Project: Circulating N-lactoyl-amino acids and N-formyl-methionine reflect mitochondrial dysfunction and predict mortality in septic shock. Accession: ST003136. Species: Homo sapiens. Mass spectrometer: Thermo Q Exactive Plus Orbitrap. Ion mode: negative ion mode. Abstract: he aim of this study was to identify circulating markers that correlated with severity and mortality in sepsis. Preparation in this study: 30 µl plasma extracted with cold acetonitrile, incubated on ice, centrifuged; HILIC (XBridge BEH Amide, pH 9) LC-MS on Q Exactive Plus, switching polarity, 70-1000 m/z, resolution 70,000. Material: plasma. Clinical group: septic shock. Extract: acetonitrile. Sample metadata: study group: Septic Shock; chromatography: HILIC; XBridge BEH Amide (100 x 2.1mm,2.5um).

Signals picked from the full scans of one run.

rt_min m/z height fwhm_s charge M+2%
3.85 84.951 4.2e5 24 - -
3.85 251.095 4.0e5 7 - -
3.85 539.251 3.8e5 6 - -
3.85 268.801 3.6e5 17 - -
3.85 272.105 3.5e5 5 - -
3.85 526.169 3.1e5 5 - -
3.85 229.083 2.9e5 6 - -
3.85 147.047 2.9e5 9 - -
3.85 355.069 2.6e5 6 - -
3.85 213.017 2.5e5 8 - -
3.85 266.804 2.3e5 16 - -
3.85 391.113 2.3e5 5 - -
3.85 459.164 2.1e5 5 - -
3.85 279.014 2.1e5 6 - -
3.85 180.029 1.4e5 5 - -
3.85 160.936 1.4e5 6 - -
3.85 267.124 1.3e5 4 - -
3.85 216.051 1.2e5 11 - -
3.85 371.105 1.2e5 10 - -
3.85 250.098 1.1e5 6 - -
3.85 284.775 1.1e5 14 - -
3.85 354.073 1.0e5 6 - -
3.85 109.041 9.6e4 16 - -
3.85 354.165 9.4e4 10 - -
3.85 509.276 8.7e4 5 - -
3.85 267.073 8.2e4 8 - -
3.87 332.154 6.8e5 7 1 -
3.87 157.027 4.3e5 9 - -
3.87 465.126 3.8e5 4 - -
3.87 259.076 3.4e5 6 - -
3.87 296.063 2.8e5 6 - -
3.87 167.035 2.0e5 5 - -
3.87 537.235 2.0e5 6 - -
3.87 399.111 1.6e5 5 - -
3.87 345.165 1.5e5 5 2 -
3.87 624.213 1.4e5 5 - -
3.87 225.113 1.4e5 5 - -
3.87 402.008 1.3e5 6 - -
3.87 365.065 9.3e4 5 - -
3.89 627.375 9.0e5 6 1 -
